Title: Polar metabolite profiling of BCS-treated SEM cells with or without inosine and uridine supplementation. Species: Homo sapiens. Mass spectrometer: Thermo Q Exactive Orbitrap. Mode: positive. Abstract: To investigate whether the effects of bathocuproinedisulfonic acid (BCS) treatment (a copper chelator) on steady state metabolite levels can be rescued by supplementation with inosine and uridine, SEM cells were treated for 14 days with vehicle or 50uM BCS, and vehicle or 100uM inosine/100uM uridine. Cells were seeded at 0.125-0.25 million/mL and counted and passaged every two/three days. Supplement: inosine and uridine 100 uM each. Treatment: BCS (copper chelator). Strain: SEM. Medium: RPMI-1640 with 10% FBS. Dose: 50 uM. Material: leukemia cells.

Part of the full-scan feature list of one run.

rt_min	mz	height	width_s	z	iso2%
10.06	393.102	6.8e5	15	1	-
10.06	219.050	5.5e5	13	-	-
10.06	249.060	4.6e5	13	-	-
10.06	386.092	2.5e5	20	-	-
10.06	213.039	2.1e5	14	-	-
10.06	448.119	1.5e5	27	-	-
10.06	448.022	1.1e5	8	-	-
10.06	173.044	9.8e4	19	-	-
10.06	463.070	9.8e4	26	-	-
10.06	407.081	9.2e4	27	-	-
10.06	157.013	8.5e4	7	-	-
10.06	147.029	8.3e4	37	-	-
10.06	344.227	8.2e4	49	-	-
10.06	211.024	8.2e4	7	-	-
10.06	165.018	8.0e4	19	-	-
10.06	257.029	7.1e4	9	-	-
10.06	358.367	6.4e4	8	-	-
10.08	304.066	6.4e5	15	1	-
10.08	201.039	2.3e5	17	-	-
10.08	611.025	1.5e5	12	-	-
10.08	124.039	1.0e5	93	-	-
10.08	229.034	8.9e4	14	-	-
10.08	137.023	8.8e4	15	-	-
10.08	169.013	8.5e4	10	-	-
10.08	403.118	7.5e4	52	-	-
10.08	356.058	6.7e4	6	-	-
10.09	589.044	5.8e5	13	1	-
10.09	131.118	3.9e5	61	-	-
10.09	167.034	2.1e5	20	-	-
10.09	426.068	1.7e5	31	-	-
10.09	458.022	1.6e5	10	-	-
10.09	476.033	1.3e5	13	-	-
10.09	462.978	1.0e5	7	-	-
10.09	215.066	9.1e4	49	-	-
10.11	350.071	4.9e5	20	-	-
10.11	441.066	4.4e5	50	-	-
10.11	335.058	3.8e5	17	-	-
10.11	286.055	1.6e5	19	-	-
10.11	196.060	1.4e5	45	-	-
10.11	379.086	1.4e5	26	-	-
10.11	313.066	1.1e5	15	-	-
10.11	438.095	1.1e5	30	-	-
10.11	300.092	8.5e4	28	-	-
10.11	435.075	7.2e4	9	-	-
10.13	363.091	4.8e5	37	-	-
10.13	334.076	3.3e5	12	-	-
10.13	567.061	2.3e5	15	-	-
10.13	332.060	1.9e5	19	-	-
10.13	349.087	1.1e5	24	-	-
10.13	422.337	8.6e4	103	-	-
10.13	292.066	8.5e4	35	-	-
10.13	127.039	8.5e4	9	-	-
10.13	348.092	6.8e4	10	-	-
10.15	303.082	3.8e5	14	-	-
10.15	295.065	2.9e5	14	-	-
10.15	330.102	2.2e5	20	-	-
10.15	426.991	1.6e5	23	-	-
10.15	288.071	1.3e5	15	-	-
10.15	265.055	1.2e5	15	-	-
10.15	97.027	1.1e5	26	-	-
10.15	225.039	1.1e5	22	-	-
10.15	224.055	7.1e4	9	-	-
10.17	228.059	1.4e5	20	-	-
10.17	337.171	1.2e5	21	-	-
10.17	168.065	7.1e4	27	-	-
10.17	294.115	6.1e4	7	-	-
10.19	97.028	2.2e5	17	-	-
10.19	191.019	2.1e5	17	-	-
10.19	172.024	1.4e5	33	-	-
10.19	734.061	7.5e4	9	-	-
10.19	129.066	7.1e4	8	-	-
10.19	189.051	6.7e4	38	-	-
10.19	506.257	6.4e4	14	-	-
10.21	165.051	1.8e5	26	-	-
10.21	286.076	1.6e5	20	-	-
10.21	200.040	1.6e5	28	-	-
10.21	345.081	1.5e5	27	-	-
10.21	912.004	1.1e5	13	-	-
10.21	436.108	9.5e4	10	-	-
10.21	230.175	8.6e4	144	-	-
10.21	175.071	7.4e4	14	-	-
10.21	182.081	6.5e4	10	-	-
10.23	261.060	4.4e5	28	-	-
10.23	227.059	4.3e5	27	-	-
10.23	759.974	2.7e5	30	1	-
10.23	258.060	2.0e5	30	-	-
10.23	231.050	1.3e5	26	-	-
10.23	176.038	1.3e5	15	-	-
10.23	381.102	1.2e5	48	-	-
10.23	81.998	1.2e5	15	-	-
10.23	564.920	1.2e5	14	-	-
10.23	525.030	8.4e4	20	-	-
10.23	545.959	7.7e4	26	-	-
10.25	321.092	5.3e5	5	-	-
10.25	257.076	4.7e5	13	-	-
10.25	285.094	2.4e5	205	-	-
10.25	627.948	2.3e5	26	-	-
10.25	589.009	1.9e5	20	-	-
10.25	551.953	1.8e5	29	1	-
10.25	155.034	1.6e5	20	-	-
10.25	184.008	1.6e5	9	-	-
10.25	563.922	1.4e5	21	-	-
10.25	203.066	1.1e5	20	-	-
10.25	320.060	9.0e4	38	-	-
10.25	746.604	8.6e4	35	-	-
10.25	166.086	7.5e4	124	-	-
10.25	560.925	7.1e4	10	-	-
10.27	567.969	9.1e4	27	-	-
10.27	127.050	9.0e4	55	-	-
10.27	399.104	7.9e4	30	-	-
10.27	218.046	7.4e4	15	-	-
10.27	371.315	6.9e4	131	-	-
10.27	188.128	6.6e4	28	-	-
10.27	176.055	6.3e4	8	-	-
10.27	142.086	6.3e4	78	-	-
10.27	144.138	5.5e4	9	-	-
10.29	137.065	1.5e5	20	-	-
10.29	508.033	9.9e4	12	-	-
10.29	184.088	7.1e4	10	-	-
10.31	348.070	5.8e5	29	1	-
10.31	366.085	1.9e5	44	-	-
10.31	546.999	1.8e5	21	-	-
10.31	386.049	8.9e4	12	-	-
10.31	236.057	8.1e4	10	-	-
10.31	381.094	7.8e4	10	-	-
10.31	363.071	7.1e4	9	-	-
10.33	303.047	5.7e5	22	-	-
10.33	364.066	4.7e5	17	-	-
10.33	538.084	1.1e5	12	-	-
10.33	214.099	9.7e4	60	-	-
10.33	212.085	8.4e4	108	-	-
10.33	321.058	7.5e4	7	-	-
10.33	314.146	7.0e4	142	-	-
10.33	222.112	6.5e4	40	-	-
10.33	127.039	6.1e4	9	-	-
10.35	482.405	9.8e4	53	-	-
10.35	293.050	8.0e4	12	-	-
10.35	335.071	7.5e4	8	-	-
10.35	236.076	7.0e4	5	-	-
10.35	117.102	6.5e4	12	-	-
10.35	72.044	6.4e4	7	-	-
10.35	189.196	6.3e4	8	-	-
10.35	216.196	6.0e4	16	-	-
10.35	200.184	5.8e4	7	-	-
10.35	162.040	5.4e4	12	-	-
10.37	381.082	7.1e5	24	-	-
10.37	398.073	1.7e5	24	-	-
10.37	243.026	1.7e5	13	-	-
10.37	404.060	1.5e5	45	-	-
10.37	310.076	1.3e5	45	-	-
10.37	291.032	1.1e5	28	-	-
10.37	214.032	8.7e4	62	-	-
10.37	429.040	8.2e4	19	-	-
10.37	343.040	7.9e4	15	-	-
10.37	734.568	6.3e4	7	-	-
10.38	328.087	2.8e5	19	-	-
10.38	280.066	2.0e5	19	-	-
10.38	152.057	9.3e4	19	-	-
10.38	172.116	7.4e4	61	-	-
10.40	322.295	5.9e4	13	-	-
10.42	237.196	6.0e4	9	-	-
10.44	234.061	7.7e4	62	-	-
10.44	570.457	7.1e4	29	-	-
10.46	391.044	3.5e5	16	1	-
10.46	319.113	2.9e5	16	-	-
10.46	484.129	2.3e5	42	-	-
10.46	205.082	1.4e5	13	-	-
10.46	308.061	8.6e4	15	-	-
10.46	526.431	7.5e4	82	-	-
10.46	310.310	6.0e4	18	-	-
10.46	447.075	5.5e4	10	-	-
10.46	388.254	4.9e4	11	-	-
10.48	246.985	6.7e5	57	-	-
10.48	247.056	2.3e5	15	-	-
10.48	249.071	1.5e5	14	-	-
10.48	463.071	1.1e5	30	-	-
10.48	744.082	1.1e5	11	-	-
10.48	529.989	9.5e4	9	-	-
10.48	130.123	8.9e4	74	-	-
10.48	431.079	6.5e4	13	-	-
10.48	160.097	5.7e4	23	-	-
10.48	732.552	5.7e4	14	-	-
10.48	387.064	5.0e4	11	-	-
10.50	307.065	6.4e5	18	1	-
10.50	202.035	1.0e5	14	-	-
10.50	403.028	7.5e4	21	-	-
10.50	95.060	7.5e4	13	-	-
10.50	260.196	7.3e4	19	-	-
10.50	524.125	7.1e4	15	-	-
10.50	163.133	6.8e4	33	-	-
10.50	72.044	6.6e4	9	-	-
10.50	134.118	6.3e4	23	-	-
10.50	229.045	6.1e4	12	-	-
10.52	387.033	2.7e5	23	-	-
10.52	463.089	8.2e4	14	-	-
10.52	451.119	6.7e4	18	-	-
10.52	169.086	6.2e4	11	-	-
10.52	477.368	5.7e4	19	-	-
10.54	381.042	2.5e5	14	-	-
10.54	172.060	1.3e5	14	-	-
10.54	386.037	8.0e4	15	-	-
10.56	375.053	8.1e4	34	-	-
10.56	156.065	6.0e4	16	-	-
10.56	267.062	5.7e4	8	-	-
10.56	268.103	4.8e4	11	-	-
10.58	287.087	1.9e5	15	-	-
10.58	470.114	1.9e5	22	-	-
10.58	518.257	7.5e4	144	-	-
10.58	350.156	7.5e4	14	-	-
10.58	384.295	5.8e4	12	-	-
10.58	228.232	5.0e4	11	-	-
10.60	484.276	1.6e5	19	-	-
10.60	187.000	8.9e4	15	-	-
10.60	290.240	7.1e4	28	-	-
10.60	417.064	6.9e4	27	-	-
10.60	218.066	6.8e4	22	-	-
10.60	254.084	6.7e4	11	-	-
10.60	458.307	6.3e4	11	-	-
10.60	251.046	5.5e4	7	-	-
10.60	243.645	5.1e4	12	-	-
10.60	175.043	5.0e4	15	-	-
10.60	216.196	4.9e4	7	-	-
10.62	631.169	1.8e5	11	-	-
10.62	88.039	7.7e4	19	-	-
10.62	269.076	7.4e4	13	-	-
10.62	424.155	6.0e4	6	-	-
10.64	343.053	4.7e5	14	1	-
10.64	158.045	1.5e5	16	-	-
10.64	329.047	1.0e5	33	-	-
10.64	400.305	7.4e4	37	-	-
10.64	245.076	7.1e4	28	-	-
10.64	283.175	6.8e4	126	-	-
10.64	117.102	5.1e4	20	-	-
10.66	363.150	2.0e5	14	-	-
10.66	144.138	5.5e4	12	-	-
10.66	176.055	4.9e4	19	-	-
10.68	475.069	1.5e5	22	-	-
10.68	299.037	9.2e4	20	-	-
10.68	265.055	7.4e4	13	-	-
10.68	169.086	6.9e4	11	-	-
10.68	524.105	5.4e4	11	-	-
10.68	233.065	5.3e4	15	-	-
10.68	163.071	5.3e4	18	-	-
10.70	542.116	8.9e4	22	-	-
10.70	408.006	6.2e4	14	-	-
10.70	152.071	5.5e4	28	-	-
10.70	412.108	5.3e4	25	-	-
10.72	447.018	8.3e5	29	1	-
10.72	290.145	1.1e5	16	-	-
10.72	469.000	9.0e4	28	-	-
10.72	113.023	7.8e4	39	-	-
10.72	424.088	6.1e4	14	-	-
10.72	72.044	5.7e4	152	-	-
10.72	213.039	4.8e4	7	-	-
10.74	181.008	5.6e5	33	-	-
10.74	462.992	4.4e5	27	-	-
10.74	404.025	4.0e5	19	-	-
10.74	560.126	8.7e4	29	-	-
10.74	196.982	8.6e4	23	-	-
10.74	431.079	7.3e4	28	-	-
10.74	268.967	6.6e4	16	-	-
10.74	323.060	5.9e4	25	-	-
10.74	247.988	5.6e4	13	-	-
10.74	112.050	5.2e4	9	-	-
10.76	404.103	9.0e4	13	-	-
10.76	329.033	7.9e4	30	-	-
10.76	442.098	7.2e4	18	-	-
10.76	367.097	4.8e4	9	-	-
10.77	446.022	2.0e5	30	-	-
10.77	334.984	1.4e5	26	-	-
10.77	461.996	1.2e5	30	-	-
10.77	409.059	1.1e5	13	-	-
10.77	426.006	7.4e4	18	-	-
10.77	438.221	5.9e4	8	-	-
10.77	412.962	5.4e4	12	-	-
10.77	118.065	4.7e4	5	-	-
10.79	330.029	3.2e5	29	-	-
10.79	263.054	6.4e4	15	-	-
10.79	393.290	5.3e4	7	-	-
10.81	463.996	8.1e4	25	-	-
10.81	203.062	5.0e4	12	-	-
10.81	337.076	5.0e4	11	-	-
10.83	238.038	4.1e5	14	-	-
10.83	340.079	2.4e5	9	-	-
10.83	445.110	1.2e5	28	-	-
10.83	354.083	1.1e5	22	-	-
10.83	447.074	9.5e4	29	-	-
10.83	455.021	6.8e4	12	-	-
10.83	401.070	6.2e4	8	-	-
10.83	790.621	5.3e4	14	-	-
10.83	461.207	4.8e4	8	-	-
10.85	257.076	5.2e5	5	-	-
10.85	333.043	4.7e5	41	-	-
10.85	232.081	4.3e5	5	-	-
10.85	321.092	4.1e5	5	-	-
10.85	275.087	4.1e5	5	-	-
10.85	333.086	2.3e5	7	-	-
10.85	230.027	1.9e5	40	-	-
10.85	482.996	1.8e5	27	-	-
10.85	184.067	1.7e5	18	-	-
10.85	155.081	1.4e5	13	-	-
10.85	415.028	1.4e5	22	-	-
10.85	337.087	1.1e5	14	-	-
10.85	359.058	8.7e4	49	-	-
10.85	186.124	7.9e4	15	-	-
10.85	336.091	7.3e4	25	-	-
10.85	384.295	6.5e4	14	-	-
10.85	383.093	6.3e4	20	-	-
10.85	368.315	5.7e4	13	-	-
10.85	328.109	5.2e4	12	-	-
10.85	256.227	5.2e4	11	-	-
10.87	450.066	1.8e5	21	-	-
10.87	360.053	7.9e4	34	-	-
10.87	407.081	6.6e4	67	-	-
10.87	103.058	5.0e4	34	-	-
10.87	159.157	5.0e4	11	-	-
10.89	746.098	2.1e5	15	1	-
10.89	432.055	1.6e5	25	-	-
10.89	449.034	1.4e5	14	-	-
10.89	236.057	5.7e4	8	-	-
10.91	364.098	4.3e5	11	-	-
10.91	291.032	3.4e5	15	-	-
10.91	338.071	2.5e5	24	-	-
10.91	328.087	2.5e5	16	-	-
10.91	427.100	2.4e5	29	-	-
10.91	444.079	1.3e5	15	-	-
10.91	349.016	6.8e4	19	-	-
10.91	426.103	6.7e4	22	-	-
10.91	337.000	6.5e4	12	-	-
10.91	332.045	5.1e4	8	-	-
10.93	477.085	2.7e5	27	-	-
10.93	303.032	2.7e5	13	-	-
10.93	740.010	1.3e5	15	-	-
10.93	392.062	1.2e5	26	-	-
10.93	529.080	9.0e4	20	-	-
10.93	458.113	6.7e4	41	-	-
10.93	351.053	6.3e4	8	-	-
10.93	322.295	5.3e4	33	-	-
10.95	233.027	2.2e5	20	-	-
10.95	761.989	7.1e4	7	-	-
10.95	189.051	6.7e4	13	-	-
10.95	144.029	6.5e4	72	-	-
10.95	246.001	6.1e4	25	-	-
10.95	154.086	5.0e4	33	-	-
10.97	265.103	7.7e5	6	-	-
10.97	201.087	7.6e5	7	-	-
10.97	257.077	6.8e5	5	-	-
10.97	232.081	6.5e5	5	-	-
10.97	167.082	6.4e5	5	-	-
10.97	277.102	5.7e5	15	-	-
10.97	275.087	5.3e5	5	-	-
10.97	321.092	4.8e5	5	-	-
10.97	319.077	4.3e5	6	-	-
10.97	296.097	3.6e5	5	-	-
10.97	260.076	2.8e5	5	-	-
10.97	239.066	2.8e5	5	-	-
10.97	203.066	2.8e5	5	-	-
10.97	171.076	2.6e5	5	-	-
10.97	303.082	2.5e5	8	-	-
10.97	204.087	2.3e5	5	-	-
10.97	333.086	2.1e5	7	-	-
10.97	259.092	2.1e5	15	-	-
10.97	129.066	1.9e5	6	-	-
10.97	174.998	1.5e5	17	-	-
10.97	242.066	1.3e5	13	-	-
10.97	141.066	1.3e5	34	-	-
10.97	211.019	1.3e5	15	-	-
10.97	182.081	1.2e5	13	-	-
10.97	255.008	9.1e4	18	-	-
10.97	212.105	7.8e4	29	-	-
10.97	168.066	6.7e4	49	-	-
10.97	280.100	5.8e4	100	-	-
10.97	233.065	5.5e4	13	-	-
10.97	130.086	5.3e4	20	-	-
10.99	345.042	1.1e5	32	-	-
10.99	438.221	5.1e4	7	-	-
11.01	307.077	5.8e5	14	1	-
11.01	225.072	4.5e5	71	-	-
11.01	190.035	4.4e5	95	-	-
11.01	229.045	1.7e5	17	-	-
11.01	340.087	1.5e5	26	-	-
11.01	507.098	1.3e5	18	-	-
11.01	590.089	1.1e5	14	-	-
11.01	269.038	7.8e4	13	-	-
11.01	139.988	6.3e4	9	-	-
11.01	137.065	5.5e4	21	-	-
11.01	393.290	4.8e4	17	-	-
11.01	160.097	4.7e4	60	-	-
11.01	417.064	4.5e4	7	-	-
11.03	170.092	6.0e5	62	1	-
11.03	195.025	3.9e5	15	-	-
11.03	164.067	3.7e5	21	-	-
11.03	228.975	2.0e5	13	-	-
11.03	236.051	1.2e5	11	-	-
11.03	158.986	1.2e5	12	-	-
11.03	115.964	9.4e4	13	-	-
11.03	166.065	6.2e4	8	-	-
11.03	200.128	5.2e4	40	-	-
11.05	123.040	6.0e5	20	1	15
11.05	157.988	1.1e5	13	-	-
